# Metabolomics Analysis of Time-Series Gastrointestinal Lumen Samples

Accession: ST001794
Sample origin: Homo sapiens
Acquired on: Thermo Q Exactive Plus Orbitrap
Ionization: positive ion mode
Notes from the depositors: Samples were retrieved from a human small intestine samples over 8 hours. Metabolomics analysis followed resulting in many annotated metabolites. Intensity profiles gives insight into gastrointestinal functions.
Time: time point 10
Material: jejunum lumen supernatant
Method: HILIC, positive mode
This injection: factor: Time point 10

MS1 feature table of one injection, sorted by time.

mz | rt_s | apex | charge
131.086 | 377 | 1.6e6 | -
304.178 | 377 | 1.0e6 | -
199.149 | 377 | 9.4e5 | -
185.133 | 377 | 8.8e5 | -
133.101 | 377 | 6.9e5 | -
103.069 | 377 | 6.5e5 | -
152.062 | 377 | 6.2e5 | -
107.086 | 377 | 4.3e5 | -
209.133 | 377 | 2.2e6 | -
167.086 | 377 | 8.1e5 | -
92.058 | 377 | 6.0e5 | -
107.825 | 377 | 3.4e5 | -
536.327 | 378 | 2.4e6 | -
133.329 | 378 | 2.2e6 | -
133.332 | 378 | 1.4e6 | -
79.054 | 378 | 1.0e6 | -
747.384 | 378 | 7.8e5 | -
93.070 | 378 | 6.7e5 | -
133.580 | 378 | 6.1e5 | -
133.583 | 378 | 4.1e5 | -
561.358 | 378 | 8.9e5 | -
126.022 | 378 | 6.3e5 | -
77.039 | 379 | 1.9e6 | -
95.049 | 379 | 7.1e5 | -
304.181 | 379 | 5.6e5 | -
229.119 | 379 | 8.2e5 | -
617.367 | 379 | 5.6e5 | -
338.343 | 379 | 3.8e5 | -
196.134 | 380 | 3.0e5 | -
488.300 | 380 | 1.1e6 | 1
511.359 | 380 | 8.0e5 | -
526.377 | 380 | 6.7e5 | -
464.302 | 380 | 5.7e5 | -
415.292 | 380 | 5.2e5 | -
497.360 | 380 | 3.2e5 | -
194.118 | 380 | 3.0e5 | -
478.172 | 380 | 4.5e5 | -
174.124 | 380 | 4.3e5 | -
504.273 | 380 | 3.5e5 | -
710.497 | 380 | 3.3e5 | -
481.329 | 380 | 3.3e5 | -
222.113 | 380 | 3.0e5 | -
744.481 | 381 | 2.0e6 | 1
122.097 | 381 | 1.8e6 | -
531.311 | 381 | 1.7e6 | 1
483.255 | 381 | 8.7e5 | -
291.171 | 381 | 2.9e5 | -
74.097 | 381 | 2.8e6 | -
88.076 | 381 | 2.6e6 | -
83.061 | 381 | 1.4e6 | -
214.102 | 381 | 1.1e6 | -
141.087 | 382 | 1.2e6 | -
137.071 | 382 | 9.5e5 | -
139.084 | 382 | 5.7e5 | -
605.401 | 382 | 4.1e5 | -
97.084 | 382 | 3.5e5 | -
60.064 | 382 | 3.1e5 | -
77.039 | 382 | 1.6e6 | 1
318.182 | 382 | 8.8e5 | -
490.208 | 382 | 8.4e5 | 1
118.065 | 383 | 2.4e6 | -
173.140 | 383 | 3.3e5 | -
110.060 | 383 | 2.8e5 | -
449.337 | 384 | 2.4e6 | 1
450.322 | 384 | 1.8e6 | 1
433.246 | 384 | 9.0e5 | 1
537.125 | 384 | 5.6e5 | -
640.347 | 384 | 4.3e5 | 1
780.431 | 384 | 3.6e5 | -
240.087 | 384 | 3.1e5 | -
60.810 | 384 | 3.0e5 | -
530.280 | 384 | 2.5e6 | 1
446.291 | 384 | 2.1e6 | 1
423.748 | 384 | 1.2e6 | 2
427.293 | 384 | 1.0e6 | 1
428.281 | 384 | 9.2e5 | -
410.270 | 384 | 8.5e5 | 1
60.045 | 384 | 7.3e5 | -
214.150 | 384 | 4.4e5 | -
108.076 | 384 | 3.1e5 | -
846.489 | 384 | 3.0e5 | -
477.369 | 384 | 3.0e5 | -
509.360 | 385 | 9.0e5 | -
263.103 | 385 | 6.7e5 | 1
214.032 | 385 | 6.3e5 | -
228.197 | 385 | 3.4e5 | -
464.193 | 385 | 3.3e5 | -
616.347 | 385 | 3.2e5 | -
389.220 | 385 | 3.2e5 | -
450.204 | 385 | 2.9e5 | -
563.337 | 385 | 3.7e5 | 1
209.129 | 385 | 3.0e5 | -
463.272 | 385 | 2.9e5 | -
459.253 | 385 | 5.9e5 | -
170.093 | 385 | 2.9e5 | -
519.311 | 386 | 1.4e6 | 1
214.081 | 386 | 1.0e6 | -
165.103 | 386 | 6.1e5 | -
502.284 | 386 | 3.3e5 | -
122.097 | 386 | 1.7e6 | -
111.092 | 386 | 9.6e5 | -
758.279 | 386 | 5.6e5 | -
759.790 | 386 | 3.9e5 | 1
781.270 | 386 | 3.9e5 | 1
88.076 | 387 | 2.7e6 | -
521.094 | 387 | 2.2e6 | 1
728.453 | 387 | 4.1e5 | 1
326.147 | 387 | 3.8e5 | -
118.065 | 387 | 2.6e6 | 1
357.280 | 387 | 3.6e5 | -
243.171 | 387 | 3.2e5 | -
263.143 | 388 | 2.2e6 | 1
464.284 | 388 | 1.9e6 | 1
122.097 | 388 | 1.7e6 | -
482.295 | 388 | 1.2e6 | 1
500.306 | 388 | 6.1e5 | 1
517.332 | 388 | 4.7e5 | 1
83.061 | 388 | 1.4e6 | -
113.108 | 388 | 7.1e5 | -
177.055 | 388 | 3.8e5 | -
478.193 | 388 | 3.0e5 | -
369.119 | 389 | 6.1e5 | 1
214.145 | 389 | 5.6e5 | -
303.171 | 389 | 5.5e5 | -
570.284 | 389 | 3.9e5 | 1
509.360 | 389 | 1.1e6 | -
464.302 | 389 | 8.7e5 | 1
146.981 | 389 | 5.4e5 | -
265.178 | 389 | 5.4e5 | -
531.311 | 389 | 5.2e5 | 1
434.328 | 389 | 3.3e5 | -
765.336 | 390 | 1.0e6 | 1
218.139 | 390 | 6.9e5 | 1
407.165 | 390 | 4.7e5 | 1
144.983 | 390 | 1.2e6 | -
222.113 | 390 | 8.2e5 | 1
210.113 | 390 | 3.2e5 | -
214.036 | 390 | 3.1e5 | -
524.300 | 391 | 5.0e5 | 1
88.076 | 391 | 2.5e6 | -
407.240 | 392 | 1.8e6 | 1
574.215 | 392 | 1.2e6 | 1
763.321 | 392 | 8.3e5 | 1
232.097 | 392 | 6.1e5 | 1
357.124 | 392 | 5.1e5 | -
335.068 | 392 | 4.6e5 | -
602.246 | 392 | 4.6e5 | 1
371.139 | 392 | 4.2e5 | 1
350.208 | 392 | 4.1e5 | -
767.350 | 392 | 4.1e5 | 1
489.186 | 392 | 3.6e5 | -
431.385 | 392 | 3.5e5 | -
579.170 | 392 | 3.3e5 | -
305.150 | 392 | 3.1e5 | -
464.193 | 392 | 1.6e6 | 1
111.092 | 392 | 1.2e6 | -
102.128 | 392 | 7.5e5 | -
88.112 | 392 | 6.1e5 | -
522.284 | 392 | 3.2e5 | -
212.093 | 393 | 9.0e5 | 1
60.045 | 393 | 6.2e5 | -
80.050 | 393 | 3.2e5 | -
336.138 | 394 | 1.5e6 | 1
182.082 | 394 | 1.4e6 | 1
427.209 | 394 | 1.7e6 | 1
118.086 | 394 | 1.5e6 | -
306.149 | 394 | 1.4e6 | 1
113.108 | 394 | 8.6e5 | -
182.118 | 394 | 5.1e5 | -
654.231 | 394 | 3.6e5 | 1
343.264 | 395 | 1.3e6 | 1
524.300 | 395 | 6.3e5 | -
458.291 | 395 | 6.1e5 | 1
475.173 | 395 | 6.1e5 | 1
342.240 | 395 | 5.8e5 | 1
761.304 | 395 | 4.4e5 | 1
769.477 | 395 | 4.3e5 | 1
537.173 | 395 | 3.5e5 | 1
88.076 | 395 | 2.5e6 | -
304.167 | 395 | 2.5e6 | 1
111.092 | 395 | 1.4e6 | -
462.198 | 395 | 4.2e5 | 1
437.204 | 395 | 2.9e5 | -
305.187 | 396 | 3.2e5 | 1
224.129 | 396 | 7.8e5 | -
60.045 | 396 | 6.9e5 | -
522.284 | 396 | 6.3e5 | -
118.065 | 397 | 2.5e6 | -
584.345 | 397 | 1.8e6 | 1
248.092 | 397 | 1.1e6 | 1
180.102 | 397 | 8.3e5 | 1
589.300 | 397 | 3.1e5 | 1
144.102 | 397 | 2.5e6 | 1
498.284 | 397 | 7.4e5 | 1
214.031 | 397 | 5.1e5 | -
214.145 | 397 | 4.4e5 | -
383.332 | 397 | 3.7e5 | 1
630.423 | 398 | 1.2e6 | 1
544.307 | 398 | 7.0e5 | 1
279.171 | 398 | 4.9e5 | -
313.155 | 398 | 4.6e5 | 1
401.342 | 398 | 4.0e5 | 1
455.117 | 398 | 3.9e5 | 1
450.162 | 398 | 3.3e5 | -
170.082 | 398 | 2.9e5 | -
139.123 | 398 | 1.1e6 | -
598.323 | 398 | 7.3e5 | 1
478.193 | 398 | 6.6e5 | 1
476.193 | 398 | 5.7e5 | 1
214.075 | 398 | 4.9e5 | -
601.336 | 398 | 3.4e5 | -
167.074 | 398 | 3.4e5 | -
496.269 | 398 | 3.0e5 | -
145.134 | 399 | 1.1e6 | 1
168.102 | 399 | 6.8e5 | 1
268.105 | 399 | 2.9e5 | -
152.057 | 399 | 4.9e5 | -
88.076 | 400 | 2.5e6 | -
111.092 | 400 | 1.7e6 | -
102.128 | 400 | 8.5e5 | -
146.118 | 400 | 6.4e5 | 1
118.087 | 400 | 1.6e6 | -
442.267 | 400 | 1.5e6 | 1
665.379 | 400 | 8.8e5 | 1
163.133 | 400 | 8.5e5 | -
214.148 | 400 | 6.4e5 | -
328.224 | 400 | 4.4e5 | 1
537.173 | 400 | 3.8e5 | 1
535.306 | 400 | 3.3e5 | -
77.039 | 401 | 1.4e6 | -
113.108 | 401 | 1.2e6 | -
891.332 | 401 | 8.6e5 | 1
194.082 | 401 | 6.2e5 | -
308.172 | 401 | 3.7e5 | -
214.102 | 401 | 8.8e5 | -
478.136 | 401 | 3.5e5 | -
237.088 | 402 | 1.4e6 | 1
122.097 | 402 | 1.2e6 | -
102.128 | 402 | 9.0e5 | -
150.113 | 402 | 4.6e5 | -
316.224 | 402 | 1.2e6 | 1
542.291 | 402 | 1.1e6 | 1
88.076 | 403 | 2.6e6 | -
83.061 | 403 | 1.1e6 | -
475.173 | 403 | 9.3e5 | 1
413.277 | 403 | 6.9e5 | 1
406.114 | 403 | 1.3e6 | 1
214.034 | 403 | 5.4e5 | -
389.088 | 403 | 4.7e5 | 1
434.146 | 403 | 3.4e5 | -
586.360 | 403 | 3.0e5 | 1
454.208 | 404 | 4.2e5 | -
544.349 | 404 | 3.1e5 | 1
214.151 | 404 | 4.2e5 | -
230.187 | 405 | 1.2e6 | 1
243.171 | 405 | 3.8e5 | -
118.065 | 405 | 2.5e6 | -
171.113 | 405 | 6.3e5 | 1
115.123 | 406 | 5.0e5 | -
541.387 | 406 | 4.9e5 | 1
496.328 | 406 | 2.3e6 | 1
113.108 | 406 | 1.4e6 | -
102.128 | 406 | 9.9e5 | -
478.318 | 406 | 3.7e5 | 1
357.280 | 406 | 2.8e5 | 1
265.156 | 407 | 2.4e6 | 1
304.166 | 407 | 2.9e5 | 1
329.151 | 407 | 9.3e5 | 1
276.124 | 407 | 3.3e5 | 1
540.275 | 407 | 3.3e5 | -
450.177 | 408 | 2.7e6 | 1
515.317 | 408 | 5.7e5 | 1
517.279 | 408 | 3.7e5 | 1
580.336 | 408 | 3.5e5 | 1
696.481 | 408 | 2.9e5 | 1
160.134 | 408 | 5.4e5 | 1
77.039 | 409 | 1.6e6 | 1
113.108 | 409 | 1.5e6 | -
214.102 | 409 | 1.0e6 | -
679.385 | 409 | 1.1e6 | 1
504.209 | 409 | 7.2e5 | 1
464.284 | 409 | 3.0e5 | -
789.453 | 409 | 2.9e5 | -
368.162 | 409 | 7.2e5 | 1
174.113 | 409 | 5.6e5 | -
532.241 | 409 | 5.0e5 | 1
257.227 | 410 | 6.5e5 | 1
113.108 | 410 | 1.7e6 | -
214.031 | 410 | 5.6e5 | -
399.177 | 411 | 2.2e6 | 1
77.039 | 411 | 1.4e6 | -
414.177 | 411 | 1.2e6 | -
495.381 | 411 | 8.4e5 | 1
556.350 | 411 | 8.4e5 | -
528.318 | 411 | 7.7e5 | 1
369.119 | 411 | 7.6e5 | -
115.123 | 411 | 6.0e5 | -
516.275 | 411 | 5.4e5 | -
413.156 | 411 | 4.5e5 | -
214.145 | 411 | 4.5e5 | -
177.055 | 411 | 6.7e5 | -
355.123 | 411 | 5.3e5 | 1
102.128 | 412 | 1.1e6 | -
295.166 | 412 | 2.0e6 | 1
482.313 | 412 | 5.1e5 | 1
139.123 | 413 | 1.6e6 | -
256.082 | 413 | 4.6e5 | 1
713.069 | 413 | 3.4e5 | 1
113.108 | 414 | 9.5e5 | -
214.144 | 414 | 3.2e5 | -
711.072 | 414 | 3.1e5 | -
305.183 | 414 | 3.9e5 | 2
313.155 | 415 | 4.2e5 | 1
102.128 | 415 | 1.1e6 | -
300.156 | 415 | 1.0e6 | 1
393.214 | 415 | 5.3e5 | 1
84.911 | 415 | 4.2e5 | -
354.119 | 416 | 2.3e6 | -
139.123 | 416 | 1.8e6 | -
345.214 | 416 | 8.5e5 | -
511.285 | 416 | 7.7e5 | 1
572.345 | 416 | 3.8e5 | -
400.092 | 416 | 3.3e5 | -
352.104 | 416 | 3.2e5 | -
146.118 | 416 | 3.0e5 | -
511.376 | 416 | 2.2e6 | 1
606.424 | 416 | 1.6e6 | 1
414.177 | 416 | 1.3e6 | 1
495.381 | 416 | 1.1e6 | 1
275.125 | 416 | 8.3e5 | -
257.114 | 416 | 5.5e5 | -
214.035 | 416 | 4.5e5 | -
425.276 | 416 | 3.9e5 | 1
413.157 | 416 | 3.4e5 | 1
352.163 | 417 | 2.3e6 | 1
416.251 | 417 | 2.9e5 | -
222.113 | 417 | 2.9e5 | -
276.159 | 417 | 5.2e5 | 2
629.403 | 418 | 1.6e6 | 1
432.312 | 418 | 1.1e6 | 1
414.301 | 418 | 8.9e5 | 1
450.323 | 418 | 7.1e5 | 1
657.434 | 418 | 5.3e5 | 1
612.376 | 418 | 4.8e5 | 1
634.358 | 418 | 8.6e5 | 1
115.123 | 418 | 8.5e5 | -
670.407 | 418 | 5.2e5 | 1
816.467 | 418 | 4.8e5 | -
146.060 | 418 | 3.8e5 | -
409.188 | 419 | 7.7e5 | 1
461.216 | 419 | 3.5e5 | -
159.092 | 419 | 2.9e5 | -
212.142 | 419 | 2.8e6 | -
195.115 | 419 | 2.5e6 | -
196.122 | 419 | 8.4e5 | -
194.109 | 419 | 8.3e5 | -
417.238 | 419 | 6.7e5 | 1
227.080 | 419 | 4.3e5 | -
507.275 | 419 | 3.4e5 | 1
678.457 | 419 | 3.2e5 | -
118.065 | 420 | 2.3e6 | -
128.131 | 420 | 2.2e6 | 1
103.054 | 420 | 2.0e6 | 1
360.193 | 420 | 5.8e5 | 1
487.285 | 420 | 4.8e5 | -
118.087 | 420 | 2.5e6 | -
631.397 | 420 | 1.1e6 | 1
402.201 | 420 | 7.3e5 | -
149.060 | 420 | 6.0e5 | -
131.050 | 420 | 5.1e5 | -
438.272 | 420 | 4.0e5 | -
376.101 | 420 | 3.6e5 | 1
107.049 | 420 | 3.3e5 | -
91.054 | 420 | 3.2e5 | -
167.084 | 420 | 3.2e5 | -
173.131 | 421 | 2.2e6 | -
77.039 | 421 | 1.5e6 | -
102.128 | 421 | 1.3e6 | -
115.123 | 421 | 1.1e6 | -
127.125 | 421 | 8.1e5 | -
181.098 | 421 | 6.6e5 | 1
270.134 | 421 | 4.5e5 | -
326.208 | 421 | 4.0e5 | -
522.294 | 421 | 4.0e5 | -
359.230 | 421 | 3.4e5 | -
354.201 | 421 | 3.1e5 | -
639.447 | 421 | 2.9e5 | -
88.076 | 421 | 2.5e6 | -
385.246 | 421 | 7.4e5 | 1
332.219 | 421 | 6.7e5 | 1
333.146 | 421 | 3.9e5 | 1
346.235 | 421 | 3.3e5 | -
301.119 | 421 | 2.9e5 | -
244.093 | 422 | 5.5e5 | -
112.051 | 422 | 5.4e5 | -
251.140 | 422 | 4.1e5 | 1
292.175 | 422 | 2.1e6 | 2
113.108 | 422 | 2.1e6 | -
72.081 | 422 | 6.0e5 | 1
583.343 | 422 | 5.6e5 | 1
